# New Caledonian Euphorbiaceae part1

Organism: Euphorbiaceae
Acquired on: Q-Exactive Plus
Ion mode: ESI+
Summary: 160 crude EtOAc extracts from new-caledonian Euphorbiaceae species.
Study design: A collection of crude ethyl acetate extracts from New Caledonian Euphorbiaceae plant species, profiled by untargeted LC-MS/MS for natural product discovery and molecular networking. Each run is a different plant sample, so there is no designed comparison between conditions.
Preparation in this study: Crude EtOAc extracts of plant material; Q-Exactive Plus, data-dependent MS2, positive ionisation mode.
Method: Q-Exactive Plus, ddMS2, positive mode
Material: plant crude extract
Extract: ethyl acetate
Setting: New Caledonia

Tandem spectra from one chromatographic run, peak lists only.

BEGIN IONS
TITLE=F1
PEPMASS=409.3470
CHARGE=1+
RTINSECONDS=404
81.0703 65
95.0858 100
107.0858 55
109.1014 62
135.1167 58
149.1325 58
163.1481 75
189.1638 55
203.1795 63
255.2108 57
END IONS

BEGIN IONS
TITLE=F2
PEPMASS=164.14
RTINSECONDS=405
72.9376 19
90.9481 8
99.9482 2
107.0857 2
113.9638 73
115.9431 2
131.9742 19
133.9536 2
154.9902 2
164.1432 100
END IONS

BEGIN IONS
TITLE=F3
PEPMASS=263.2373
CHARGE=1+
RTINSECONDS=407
64.0268 45
67.0549 58
81.0704 95
95.0860 100
109.1014 68
121.1018 23
123.1169 32
147.1169 23
245.2265 24
263.2365 25
END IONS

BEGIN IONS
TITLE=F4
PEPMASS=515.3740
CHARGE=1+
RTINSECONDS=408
119.0858 31
135.1169 37
147.1167 30
187.1484 31
189.1639 98
201.1638 80
203.1798 44
205.1592 42
373.2739 30
469.3682 100
END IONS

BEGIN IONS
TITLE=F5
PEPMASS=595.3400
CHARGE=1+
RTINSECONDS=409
480.2179 20
495.2412 36
496.2481 19
511.2724 68
512.2762 9
513.2869 6
529.2833 100
530.2866 13
531.2990 41
532.3013 6
END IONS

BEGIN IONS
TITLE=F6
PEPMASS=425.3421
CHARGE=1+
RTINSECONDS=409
81.0704 15
95.0860 23
107.0858 15
109.1016 21
121.1014 15
135.1169 16
137.1325 14
147.0804 17
201.1274 26
203.1432 100
END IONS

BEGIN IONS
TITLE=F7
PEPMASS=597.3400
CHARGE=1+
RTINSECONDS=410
482.2138 19
496.2415 22
497.2386 32
498.2440 19
512.2751 35
513.2687 68
530.2861 46
531.2797 100
532.2967 32
533.2949 44
END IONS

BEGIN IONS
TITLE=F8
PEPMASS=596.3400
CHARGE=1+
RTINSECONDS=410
480.2174 26
495.2404 44
496.2462 40
511.2714 80
512.2740 38
513.2667 35
529.2830 100
530.2854 55
531.2922 72
532.3026 29
END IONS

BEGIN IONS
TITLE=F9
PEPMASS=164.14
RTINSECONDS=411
72.9377 20
89.9404 2
90.9481 8
99.9484 2
107.0859 2
113.9639 78
131.9743 19
133.9539 2
154.9902 2
164.1434 100
END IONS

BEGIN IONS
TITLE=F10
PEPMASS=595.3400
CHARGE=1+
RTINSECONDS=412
116.9721 17
294.0765 24
447.2201 15
449.2351 100
450.2394 16
467.2884 20
495.2405 15
511.2719 47
529.2834 59
531.2986 45
END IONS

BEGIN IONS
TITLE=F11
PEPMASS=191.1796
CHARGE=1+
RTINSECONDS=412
64.0817 16
69.0705 28
93.0704 19
95.0859 65
107.0859 42
109.1015 41
121.1014 84
135.1169 69
149.1325 25
191.1795 100
END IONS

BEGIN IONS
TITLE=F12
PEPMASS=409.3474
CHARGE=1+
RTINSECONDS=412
95.0860 100
105.0702 57
107.0859 62
109.1015 55
121.1014 65
175.1482 70
177.1639 57
187.1481 81
215.1796 73
409.3476 62
END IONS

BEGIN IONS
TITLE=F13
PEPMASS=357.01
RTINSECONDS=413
81.0704 2
95.0857 3
109.1014 2
115.9644 4
121.1016 1
205.0862 1
340.9940 7
341.9871 38
342.9902 3
357.0106 100
END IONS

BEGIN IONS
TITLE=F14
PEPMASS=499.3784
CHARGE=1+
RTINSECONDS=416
95.0860 82
109.1015 53
121.1013 65
135.1169 58
175.1480 73
177.1638 73
189.1638 94
203.1795 75
481.3685 59
499.3783 100
END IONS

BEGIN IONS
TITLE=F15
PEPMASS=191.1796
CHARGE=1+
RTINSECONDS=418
69.0705 25
83.0861 15
93.0703 22
95.0860 71
107.0859 39
109.1015 38
121.1014 73
135.1170 65
149.1327 15
191.1795 100
END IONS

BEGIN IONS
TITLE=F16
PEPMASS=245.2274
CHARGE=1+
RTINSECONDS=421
81.0707 56
93.0707 47
95.0864 64
119.0863 46
121.1019 67
133.1019 72
147.1174 55
161.1331 89
175.1489 53
245.2274 100
END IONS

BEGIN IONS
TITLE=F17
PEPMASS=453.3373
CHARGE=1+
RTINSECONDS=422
95.0860 22
109.1019 24
163.1120 38
205.1592 100
215.1434 39
229.1592 89
233.1541 67
247.1692 24
435.3271 33
453.3421 24
END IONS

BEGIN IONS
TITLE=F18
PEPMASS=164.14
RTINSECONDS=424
72.9377 22
90.9481 9
99.9483 2
107.0858 2
113.9639 84
115.9432 2
131.9743 23
133.9533 2
140.9846 2
164.1433 100
END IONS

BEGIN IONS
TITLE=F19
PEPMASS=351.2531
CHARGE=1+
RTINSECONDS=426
64.0035 18
81.0703 7
93.0703 24
105.0702 8
107.0859 46
121.0650 14
133.1012 56
135.1168 25
161.0961 51
179.1066 100
END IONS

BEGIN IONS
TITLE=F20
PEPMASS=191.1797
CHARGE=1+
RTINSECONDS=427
69.0705 30
83.0861 15
93.0704 22
95.0860 70
107.0860 38
109.1016 36
121.1014 76
135.1169 61
149.1325 20
191.1795 100
END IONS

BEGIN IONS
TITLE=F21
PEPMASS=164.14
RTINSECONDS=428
72.9377 22
90.9481 10
99.9484 2
107.0858 2
113.9639 84
115.9432 2
131.9743 22
133.9536 2
154.9899 2
164.1434 100
END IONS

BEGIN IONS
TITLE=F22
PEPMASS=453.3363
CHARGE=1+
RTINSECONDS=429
81.0703 52
95.0860 94
107.0859 69
109.1014 94
119.0856 46
121.1015 100
149.1322 74
161.1319 49
175.1480 72
453.3407 63
END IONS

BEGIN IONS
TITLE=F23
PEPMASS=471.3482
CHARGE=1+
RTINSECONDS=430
95.0861 21
109.1015 14
133.1012 12
135.1168 13
383.3310 76
384.3331 11
425.3419 43
435.3246 16
453.3360 100
454.3393 20
END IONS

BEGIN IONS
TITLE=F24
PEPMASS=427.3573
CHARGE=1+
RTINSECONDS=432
69.0705 100
83.0861 33
95.0859 53
109.1014 51
123.1170 32
135.1169 52
149.1325 39
163.1481 32
203.1431 76
427.3629 36
END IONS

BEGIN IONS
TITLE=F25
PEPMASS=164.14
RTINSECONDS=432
72.9377 24
90.9481 10
99.9486 2
107.0857 2
113.9639 87
115.9431 2
131.9743 23
133.9536 2
154.9901 2
164.1434 100
END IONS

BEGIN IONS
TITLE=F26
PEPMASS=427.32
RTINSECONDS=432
69.0706 100
95.0860 49
107.0860 32
109.1016 51
121.1015 36
123.1171 33
135.1171 48
149.1327 39
203.1432 83
381.3155 62
END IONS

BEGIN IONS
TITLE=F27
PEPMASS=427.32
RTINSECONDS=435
69.0705 28
81.0704 30
95.0859 56
107.0858 27
109.1014 37
135.1168 28
205.1590 35
340.2755 34
381.3150 100
427.3147 37
END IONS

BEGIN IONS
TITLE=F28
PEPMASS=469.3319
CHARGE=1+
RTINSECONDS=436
69.0705 32
95.0859 45
109.1014 29
111.1168 29
121.1012 28
137.1327 29
283.2415 32
322.2652 30
409.3099 100
469.3294 35
END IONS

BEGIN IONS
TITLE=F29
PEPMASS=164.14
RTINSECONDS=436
72.9377 20
90.9482 9
99.9485 2
107.0860 2
113.9640 77
115.9434 2
131.9744 20
133.9538 2
154.9906 2
164.1434 100
END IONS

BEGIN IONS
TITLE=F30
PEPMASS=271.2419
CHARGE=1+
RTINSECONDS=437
81.0703 62
95.0859 62
107.0858 52
109.1014 52
123.1169 68
133.1012 61
135.1167 84
187.1480 86
215.1794 64
271.2416 100
END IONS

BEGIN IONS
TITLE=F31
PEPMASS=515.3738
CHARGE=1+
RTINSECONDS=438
119.0858 29
133.1013 27
135.1171 29
147.1169 29
187.1482 28
189.1639 89
201.1638 72
203.1796 45
205.1588 37
469.3685 100
END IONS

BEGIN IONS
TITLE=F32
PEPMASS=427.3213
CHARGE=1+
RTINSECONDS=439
69.0705 19
95.0860 22
107.0858 18
109.1014 24
243.1745 20
325.2527 18
339.2690 19
340.2764 73
381.3154 100
427.3209 47
END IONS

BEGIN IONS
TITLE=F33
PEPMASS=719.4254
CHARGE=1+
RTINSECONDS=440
94.0268 2
163.0477 1
170.9949 1
185.0114 1
189.0063 2
301.1785 1
370.1991 7
441.2361 20
442.2399 2
719.4243 100
END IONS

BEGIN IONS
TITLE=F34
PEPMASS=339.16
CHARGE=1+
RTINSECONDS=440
159.0112 21
169.0322 20
171.0115 23
172.9904 25
176.9855 51
187.0061 38
191.0011 100
201.0220 20
205.0166 22
227.0372 20
END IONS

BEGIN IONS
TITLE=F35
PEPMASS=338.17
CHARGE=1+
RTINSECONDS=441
157.0157 25
169.0158 21
170.9951 32
174.9899 60
185.0108 41
189.0055 100
191.0006 28
199.0264 20
203.0210 22
225.0416 18
END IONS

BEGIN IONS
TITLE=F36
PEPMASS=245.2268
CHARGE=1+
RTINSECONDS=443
81.0705 52
95.0861 65
119.0859 52
121.1016 54
133.1015 70
147.1169 57
149.1328 50
161.1328 57
175.1485 49
245.2268 100
END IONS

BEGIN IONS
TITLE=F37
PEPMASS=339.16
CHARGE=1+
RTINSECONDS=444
69.0712 30
83.0868 26
95.0869 19
159.0126 22
171.0128 19
176.9869 52
187.0076 27
191.0026 100
201.0237 18
205.0187 27
END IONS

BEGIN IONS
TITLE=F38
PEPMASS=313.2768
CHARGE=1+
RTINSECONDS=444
57.0348 30
57.0711 100
67.0555 15
69.0712 16
71.0868 80
81.0712 24
83.0868 20
85.1025 46
95.0868 34
109.1025 18
END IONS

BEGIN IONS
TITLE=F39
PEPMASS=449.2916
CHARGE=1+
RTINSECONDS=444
57.0709 10
69.0709 16
81.0708 13
83.0865 13
95.0864 17
97.1020 12
109.1020 12
165.0556 10
361.2755 100
362.2820 13
END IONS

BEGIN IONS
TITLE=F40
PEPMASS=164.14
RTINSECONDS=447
72.9377 23
90.9481 9
99.9485 2
107.0859 3
113.9639 89
115.9430 2
131.9743 22
133.9537 2
135.1041 2
164.1434 100
END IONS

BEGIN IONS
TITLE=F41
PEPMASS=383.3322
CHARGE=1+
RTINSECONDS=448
81.0705 77
95.0861 100
107.0860 47
109.1015 56
121.1015 38
123.1171 43
133.1013 35
135.1170 40
137.1326 59
149.1325 40
END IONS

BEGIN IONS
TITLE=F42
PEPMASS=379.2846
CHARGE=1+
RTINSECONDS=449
67.0548 73
69.0705 24
79.0547 16
81.0704 100
83.0860 19
93.0703 25
95.0859 82
107.0858 17
109.1014 40
123.1170 20
END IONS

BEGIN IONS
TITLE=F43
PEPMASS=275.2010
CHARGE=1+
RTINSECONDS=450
95.0860 4
109.1017 4
119.0858 6
121.1014 7
159.1168 12
173.1326 8
187.1483 15
229.1953 100
230.1985 7
275.2011 7
END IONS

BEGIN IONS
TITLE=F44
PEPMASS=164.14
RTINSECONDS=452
72.9378 18
90.9483 8
99.9486 2
107.0860 3
113.9641 72
115.9434 2
121.1016 2
131.9745 19
133.9535 2
164.1436 100
END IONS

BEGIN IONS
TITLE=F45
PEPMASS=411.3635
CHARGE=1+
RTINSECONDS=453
81.0706 54
95.0861 85
107.0861 50
109.1017 64
121.1017 52
149.1328 62
163.1485 69
177.1642 100
189.1642 49
203.1800 57
END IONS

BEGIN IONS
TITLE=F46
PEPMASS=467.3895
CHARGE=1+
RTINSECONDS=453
69.0706 47
81.0706 70
95.0861 99
107.0861 52
109.1018 100
121.1016 60
135.1172 51
147.1169 46
189.1642 66
191.1799 46
END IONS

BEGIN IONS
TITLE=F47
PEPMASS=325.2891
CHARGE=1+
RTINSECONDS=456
81.0704 61
95.0859 100
107.0859 58
109.1015 89
121.1014 51
135.1169 77
147.1167 47
161.1325 45
203.1796 58
325.2896 77
END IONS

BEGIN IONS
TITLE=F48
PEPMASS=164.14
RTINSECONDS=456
72.9377 17
90.9481 7
99.9484 2
107.0858 4
113.9639 62
115.9434 1
121.1014 2
131.9743 15
133.9534 2
164.1434 100
END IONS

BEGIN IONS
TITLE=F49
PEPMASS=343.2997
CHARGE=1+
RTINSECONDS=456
81.0705 100
95.0860 64
107.0861 30
109.1016 35
121.1015 29
123.1172 32
135.1172 46
137.1327 28
161.1326 28
343.3006 24
END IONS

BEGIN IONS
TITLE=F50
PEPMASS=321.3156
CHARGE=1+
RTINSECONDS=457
55.0550 37
57.0706 42
67.0549 39
69.0705 100
81.0704 73
83.0860 81
95.0859 83
97.1016 75
109.1015 52
135.1169 34
END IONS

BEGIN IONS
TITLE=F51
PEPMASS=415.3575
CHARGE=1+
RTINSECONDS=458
55.0549 11
63.9749 11
69.0705 33
81.0703 13
83.0860 20
95.0858 19
97.0651 100
97.1015 18
109.0650 87
109.1014 14
END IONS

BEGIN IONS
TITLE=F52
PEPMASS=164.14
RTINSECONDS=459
72.9378 16
90.9482 6
99.9484 2
107.0859 3
113.9640 61
115.9433 2
131.9745 15
135.1044 1
140.9846 1
164.1435 100
END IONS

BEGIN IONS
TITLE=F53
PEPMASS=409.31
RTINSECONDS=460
69.0706 100
81.0705 37
83.0861 33
95.0861 54
107.0860 27
109.1016 43
121.1016 26
123.1172 27
149.1327 23
284.1775 63
END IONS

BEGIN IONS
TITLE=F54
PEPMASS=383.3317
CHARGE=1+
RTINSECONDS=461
81.0704 45
95.0859 100
107.0858 50
109.1014 80
121.1013 62
123.1169 41
135.1168 50
147.1167 35
149.1324 57
161.1325 36
END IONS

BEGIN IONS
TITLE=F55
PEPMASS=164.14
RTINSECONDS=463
64.0020 2
72.9378 19
90.9482 8
107.0859 2
113.9640 71
115.9431 2
131.9744 19
135.1043 2
154.9904 2
164.1435 100
END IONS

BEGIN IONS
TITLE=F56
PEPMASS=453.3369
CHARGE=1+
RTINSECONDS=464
95.0861 88
107.0860 51
109.1016 69
119.0859 58
121.1015 49
133.1015 51
135.1170 40
203.1797 100
435.3264 44
453.3372 64
END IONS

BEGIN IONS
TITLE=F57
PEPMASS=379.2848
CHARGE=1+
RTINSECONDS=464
93.0703 21
105.0703 4
107.0859 40
119.0857 4
121.0651 12
133.1013 50
135.1170 22
161.0962 49
179.1068 100
180.1104 4
END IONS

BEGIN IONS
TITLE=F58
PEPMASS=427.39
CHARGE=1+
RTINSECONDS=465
81.0705 56
95.0861 100
107.0860 62
109.1016 94
121.1016 57
123.1171 50
135.1171 68
149.1327 65
161.1328 37
191.1798 39
END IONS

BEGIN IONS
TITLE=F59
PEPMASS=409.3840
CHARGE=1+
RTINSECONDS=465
69.0706 40
81.0705 62
95.0861 100
107.0860 43
109.1016 98
121.1015 49
123.1172 54
135.1171 52
149.1327 66
191.1798 38
END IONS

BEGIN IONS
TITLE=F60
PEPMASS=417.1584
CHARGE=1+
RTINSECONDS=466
63.8910 9
63.8939 2
95.0860 1
98.0970 24
153.0548 1
182.1541 11
236.0105 4
336.1666 1
400.1313 1
417.1572 100
END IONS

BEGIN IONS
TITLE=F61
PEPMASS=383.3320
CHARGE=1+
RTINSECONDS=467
81.0705 68
95.0860 100
107.0860 60
109.1016 61
119.0859 56
121.1015 58
135.1171 47
147.1170 41
149.1327 53
161.1326 60
END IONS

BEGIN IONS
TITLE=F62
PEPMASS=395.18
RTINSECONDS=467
98.0970 100
116.9724 14
145.0160 10
158.9952 17
173.0109 23
174.9902 24
177.0059 13
182.1543 16
189.0059 23
311.1177 55
END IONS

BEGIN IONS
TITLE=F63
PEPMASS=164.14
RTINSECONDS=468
72.9377 27
90.9481 9
99.9484 2
107.0858 3
113.9639 91
115.9431 2
131.9743 20
133.9537 2
154.9900 2
164.1434 100
END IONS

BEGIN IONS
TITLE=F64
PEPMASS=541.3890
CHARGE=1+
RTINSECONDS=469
81.0704 37
95.0859 86
109.1014 54
119.0857 41
121.1014 31
133.1012 33
147.1167 33
175.1481 62
189.1637 42
203.1795 100
END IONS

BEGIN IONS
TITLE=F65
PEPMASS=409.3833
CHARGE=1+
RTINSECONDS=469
69.0706 66
81.0705 60
83.0861 39
95.0860 100
107.0859 46
109.1016 89
121.1014 49
123.1170 42
135.1170 42
149.1327 39
END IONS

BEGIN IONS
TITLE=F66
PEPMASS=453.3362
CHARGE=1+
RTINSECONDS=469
81.0705 7
95.0861 17
107.0861 12
109.1018 14
119.0861 9
121.1017 16
133.1015 8
135.1170 8
203.1797 10
453.3351 100
END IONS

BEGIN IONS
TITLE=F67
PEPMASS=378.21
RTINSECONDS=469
57.0707 5
237.0575 6
255.0683 6
257.0838 6
333.1515 25
335.1674 100
336.1696 6
337.1830 52
353.1784 11
355.1939 37
END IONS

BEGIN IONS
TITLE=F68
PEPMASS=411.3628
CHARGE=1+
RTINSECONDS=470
69.0705 27
81.0704 64
95.0860 100
107.0859 25
109.1015 41
121.1014 28
123.1170 35
135.1169 23
137.1325 76
149.1326 22
END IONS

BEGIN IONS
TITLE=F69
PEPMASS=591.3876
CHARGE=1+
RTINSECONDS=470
81.0706 3
97.1015 2
125.0962 3
165.0886 47
307.1880 100
308.1908 8
309.3270 2
411.3626 7
449.2876 27
450.2918 3
END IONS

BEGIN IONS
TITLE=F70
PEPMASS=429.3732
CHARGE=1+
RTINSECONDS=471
81.0706 38
95.0861 100
97.0654 40
107.0862 40
109.0653 41
109.1017 87
121.1016 45
135.1171 49
149.1328 40
191.1796 39
END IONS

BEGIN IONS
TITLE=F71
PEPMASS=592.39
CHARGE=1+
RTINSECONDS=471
97.1016 4
125.0962 3
165.0887 54
166.0920 5
307.1881 100
308.1916 27
411.3645 2
449.2878 24
450.2910 10
477.3337 4
END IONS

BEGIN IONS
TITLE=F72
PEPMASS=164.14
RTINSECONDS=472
63.9205 2
72.9378 26
89.9404 2
90.9482 8
99.9484 3
113.9640 92
115.9432 2
131.9745 22
133.9537 2
164.1435 100
END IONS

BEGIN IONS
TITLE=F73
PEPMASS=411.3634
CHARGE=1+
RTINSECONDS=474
69.0706 48
81.0705 66
95.0860 100
107.0859 32
109.1016 62
121.1016 37
123.1169 34
133.1014 30
135.1171 38
137.1326 56
END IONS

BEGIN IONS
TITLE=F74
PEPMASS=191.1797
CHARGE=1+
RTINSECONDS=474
69.0706 22
83.0861 13
93.0706 21
95.0861 68
107.0861 40
109.1017 35
121.1016 76
135.1172 68
149.1328 17
191.1799 100
END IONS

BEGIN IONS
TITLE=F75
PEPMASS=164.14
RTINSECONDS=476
72.9378 20
90.9483 7
99.9485 2
107.0860 1
113.9641 77
115.9433 2
131.9746 16
133.9538 2
154.9904 2
164.1437 100
END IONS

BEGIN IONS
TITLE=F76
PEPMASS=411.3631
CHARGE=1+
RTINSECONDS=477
69.0706 57
81.0705 84
95.0861 100
107.0860 43
109.1016 78
121.1016 44
123.1171 41
135.1171 38
147.1170 37
149.1328 35
END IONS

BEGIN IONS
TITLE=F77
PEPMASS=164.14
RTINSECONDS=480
63.9328 2
72.9378 17
90.9482 6
99.9486 2
107.0860 2
113.9641 59
115.9434 2
131.9745 14
135.1045 1
164.1436 100
END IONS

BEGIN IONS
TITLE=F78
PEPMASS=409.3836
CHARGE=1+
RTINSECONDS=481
69.0706 38
81.0704 56
95.0860 100
107.0859 39
109.1016 77
121.1015 45
123.1172 40
135.1170 36
149.1326 43
163.1482 41
END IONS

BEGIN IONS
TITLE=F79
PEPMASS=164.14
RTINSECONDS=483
72.9380 26
81.0457 3
90.9485 10
99.9488 2
107.0863 4
113.9644 100
115.9436 2
122.0721 5
131.9749 24
135.1051 3
END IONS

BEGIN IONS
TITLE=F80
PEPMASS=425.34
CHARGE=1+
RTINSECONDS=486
69.0706 42
81.0706 59
95.0861 100
107.0860 48
109.1016 84
121.1016 52
123.1173 50
135.1171 64
149.1328 40
425.3407 75
END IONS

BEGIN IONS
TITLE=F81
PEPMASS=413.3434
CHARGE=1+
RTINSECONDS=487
57.0707 32
71.0862 34
81.0705 81
95.0860 50
107.0859 33
109.1015 32
121.1014 45
135.1169 100
163.1483 38
275.2737 31
END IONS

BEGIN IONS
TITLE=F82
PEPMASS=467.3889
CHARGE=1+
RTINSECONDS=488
81.0704 76
95.0860 100
107.0859 25
109.1015 44
121.1014 21
123.1170 39
133.1013 20
135.1169 26
137.1326 84
149.1326 19
END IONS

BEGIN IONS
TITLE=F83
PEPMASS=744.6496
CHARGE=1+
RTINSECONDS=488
60.0451 75
71.0861 14
74.0607 100
81.0704 21
89.0602 16
95.0860 20
109.1016 13
280.2635 23
298.2740 17
708.6282 21
END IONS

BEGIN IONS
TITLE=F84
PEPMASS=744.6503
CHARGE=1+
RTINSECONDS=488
57.0706 11
60.0451 75
69.0705 12
74.0607 100
81.0704 21
95.0860 20
109.1015 12
280.2635 18
298.2741 15
708.6288 13
END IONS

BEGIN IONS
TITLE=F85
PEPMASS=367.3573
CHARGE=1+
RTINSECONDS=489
57.0706 100
69.0705 79
71.0861 82
81.0703 74
83.0860 79
85.1016 54
95.0858 92
97.1015 56
109.1013 50
121.1015 49
END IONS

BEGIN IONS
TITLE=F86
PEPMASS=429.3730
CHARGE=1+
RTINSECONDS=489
57.0706 30
64.0007 24
69.0705 23
71.0861 18
81.0704 26
83.0860 35
95.0858 40
109.1013 20
165.0910 100
311.2946 39
END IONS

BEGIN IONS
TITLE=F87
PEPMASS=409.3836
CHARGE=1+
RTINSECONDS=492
81.0704 61
95.0859 100
107.0858 39
109.1015 94
121.1014 48
123.1170 51
135.1169 33
137.1325 31
149.1326 40
163.1481 68
END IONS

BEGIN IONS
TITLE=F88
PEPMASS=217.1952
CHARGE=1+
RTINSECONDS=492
81.0704 35
95.0859 62
107.0858 43
109.1015 67
119.0858 23
121.1014 42
123.1170 33
147.1169 40
161.1324 52
217.1951 100
END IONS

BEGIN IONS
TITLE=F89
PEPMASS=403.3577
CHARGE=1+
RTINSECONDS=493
81.0704 29
95.0859 100
109.1014 86
111.0808 31
123.1169 29
135.1168 31
149.1323 30
163.1480 29
205.1949 39
283.2630 74
END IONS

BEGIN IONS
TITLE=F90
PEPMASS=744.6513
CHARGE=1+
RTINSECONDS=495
60.0450 76
69.0704 16
74.0605 100
81.0702 23
83.0859 23
95.0858 22
109.1013 14
280.2632 18
298.2743 14
708.6284 25
END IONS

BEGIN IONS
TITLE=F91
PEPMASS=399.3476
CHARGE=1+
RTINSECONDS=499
57.0706 93
69.0707 70
71.0862 65
81.0705 82
83.0861 59
95.0858 100
109.1013 69
121.1013 56
135.1167 55
189.0912 55
END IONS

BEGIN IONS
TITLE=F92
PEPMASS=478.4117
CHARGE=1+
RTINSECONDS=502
57.0706 4
64.0076 6
69.0704 2
71.0861 4
81.0704 3
85.1017 2
89.0603 3
95.0859 2
311.2946 100
312.2982 12
END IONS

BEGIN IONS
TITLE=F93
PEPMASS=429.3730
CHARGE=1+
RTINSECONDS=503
57.0706 18
71.0861 14
85.1016 8
95.0859 8
149.0960 11
163.1116 17
165.0910 100
177.0910 14
191.1066 14
205.1223 14
END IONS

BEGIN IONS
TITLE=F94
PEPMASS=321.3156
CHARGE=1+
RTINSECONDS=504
55.0550 39
57.0707 38
67.0549 30
69.0706 100
81.0705 61
83.0861 82
95.0860 72
97.1017 71
109.1016 45
111.1172 29
END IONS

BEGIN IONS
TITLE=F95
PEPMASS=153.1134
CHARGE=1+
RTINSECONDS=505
70.0657 17
85.0765 18
95.0606 19
109.0764 8
110.0715 33
111.0799 18
111.0918 25
112.0873 68
136.0869 31
153.1134 100
END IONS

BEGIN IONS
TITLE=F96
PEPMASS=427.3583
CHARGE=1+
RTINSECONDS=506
69.0706 49
81.0705 58
95.0861 100
107.0861 38
109.1017 87
121.1017 49
123.1172 48
135.1171 35
147.1170 47
159.1170 35
END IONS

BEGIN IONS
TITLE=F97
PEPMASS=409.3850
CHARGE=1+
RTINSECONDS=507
81.0707 56
95.0863 100
107.0862 28
109.1018 73
121.1018 32
123.1173 41
135.1174 31
137.1330 63
149.1330 32
229.1961 26
END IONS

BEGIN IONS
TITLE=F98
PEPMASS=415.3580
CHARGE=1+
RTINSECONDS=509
57.0707 45
71.0861 48
81.0705 96
83.0861 48
95.0860 100
97.1015 44
109.1015 64
175.1121 52
397.3470 53
415.3589 76
END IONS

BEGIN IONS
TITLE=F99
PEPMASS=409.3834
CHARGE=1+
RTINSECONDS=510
64.0088 47
69.0706 30
81.0705 55
95.0860 100
107.0859 35
109.1015 66
121.1012 38
123.1170 41
137.1327 43
149.1328 32
END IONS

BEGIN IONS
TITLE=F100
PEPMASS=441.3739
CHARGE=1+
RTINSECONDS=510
63.9411 35
69.0705 31
81.0704 49
95.0860 100
107.0859 48
109.1016 97
121.1015 54
123.1171 52
135.1170 39
149.1327 32
END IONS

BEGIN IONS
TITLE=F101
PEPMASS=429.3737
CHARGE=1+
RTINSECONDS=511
57.0707 24
69.0706 13
71.0863 16
83.0861 22
95.0860 18
109.1015 12
165.0912 100
191.1067 17
205.1220 13
311.2953 20
END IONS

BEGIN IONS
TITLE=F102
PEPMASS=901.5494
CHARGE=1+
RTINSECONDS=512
499.2145 21
501.2293 18
527.2091 16
529.2250 20
545.2198 100
546.2227 18
555.2042 7
573.2146 35
574.2162 8
605.2402 8
END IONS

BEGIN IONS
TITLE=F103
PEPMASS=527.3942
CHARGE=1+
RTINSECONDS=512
57.0708 1
71.0864 1
81.0708 3
89.0607 24
90.0640 1
109.1020 1
133.0867 7
275.1309 1
299.1992 4
527.3952 100
END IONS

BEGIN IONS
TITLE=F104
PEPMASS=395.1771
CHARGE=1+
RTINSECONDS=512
57.0708 4
69.0707 4
81.0705 3
89.0604 4
95.0862 4
98.0971 100
121.1018 3
182.1545 16
311.1183 57
312.1227 5
END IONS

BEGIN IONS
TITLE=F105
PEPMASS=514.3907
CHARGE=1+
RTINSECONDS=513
57.0709 20
69.0709 73
81.0711 20
83.0868 24
89.0608 19
95.0866 29
249.1654 37
251.1807 29
260.2390 100
375.3063 53
END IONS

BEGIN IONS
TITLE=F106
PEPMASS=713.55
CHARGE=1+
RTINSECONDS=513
81.0710 10
91.0553 9
94.0663 17
108.0819 10
119.0866 13
133.1021 10
248.2389 16
260.2391 100
261.2429 21
278.2497 12
END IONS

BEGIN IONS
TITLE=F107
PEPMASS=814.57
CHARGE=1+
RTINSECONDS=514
64.0427 4
447.2173 5
461.2340 8
462.2380 6
507.2781 9
508.2803 4
534.2635 24
535.2708 100
536.2741 44
537.2755 4
END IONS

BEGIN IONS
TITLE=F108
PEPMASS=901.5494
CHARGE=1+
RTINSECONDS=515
64.0572 13
499.2132 22
501.2296 16
517.2245 9
527.2094 17
529.2248 20
545.2190 100
546.2225 19
573.2141 40
605.2375 9
END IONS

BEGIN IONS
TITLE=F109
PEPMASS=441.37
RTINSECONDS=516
69.0706 54
81.0705 64
95.0860 95
107.0860 69
109.1015 100
121.1013 66
123.1173 50
133.1014 42
135.1170 58
147.1173 41
END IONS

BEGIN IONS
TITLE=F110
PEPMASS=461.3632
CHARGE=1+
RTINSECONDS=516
57.0706 87
69.0705 52
71.0862 61
81.0704 81
83.0861 45
95.0858 74
137.0597 83
173.0959 69
187.1117 66
311.2949 100
END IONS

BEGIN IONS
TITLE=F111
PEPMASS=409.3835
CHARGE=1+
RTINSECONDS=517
81.0703 49
95.0859 100
107.0858 38
109.1014 89
121.1013 64
123.1170 43
135.1168 53
149.1323 50
163.1479 36
191.1794 46
END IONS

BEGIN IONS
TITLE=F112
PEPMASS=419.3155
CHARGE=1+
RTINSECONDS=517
57.0706 42
71.0862 86
81.0704 3
85.1017 41
95.0858 5
107.0857 3
121.1011 4
149.0234 100
150.0271 3
153.0542 6
END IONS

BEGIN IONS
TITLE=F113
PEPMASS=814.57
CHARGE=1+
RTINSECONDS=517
64.0422 2
447.2173 5
461.2337 8
462.2383 6
507.2776 8
508.2798 4
534.2634 23
535.2703 100
536.2739 47
537.2773 4
END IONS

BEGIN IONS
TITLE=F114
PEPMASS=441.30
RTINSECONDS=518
81.0704 55
95.0859 90
107.0858 57
109.1016 100
119.0859 68
121.1013 79
133.1014 52
135.1169 70
177.1639 58
203.1793 69
END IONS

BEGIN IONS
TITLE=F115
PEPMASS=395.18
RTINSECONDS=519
57.0707 5
63.9987 6
69.0707 6
81.0708 6
95.0863 8
98.0973 100
109.1020 4
159.1174 5
182.1548 16
311.1187 51
END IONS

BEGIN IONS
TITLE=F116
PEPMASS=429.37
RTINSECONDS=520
57.0711 32
69.0711 28
71.0867 26
81.0712 22
85.1025 17
95.0866 34
109.1023 17
165.0924 100
205.1244 16
311.2970 46
END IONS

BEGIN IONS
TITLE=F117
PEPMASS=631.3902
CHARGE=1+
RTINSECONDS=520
57.0710 15
69.0346 15
81.0709 16
95.0867 20
121.1023 14
251.1447 22
253.1245 100
261.1297 15
267.1404 16
279.1390 28
END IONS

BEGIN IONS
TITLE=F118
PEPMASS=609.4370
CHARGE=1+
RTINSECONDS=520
81.0710 60
93.0711 62
105.0711 71
107.0867 73
109.1024 54
119.0867 99
121.1024 100
133.1023 79
145.1024 95
159.1183 55
END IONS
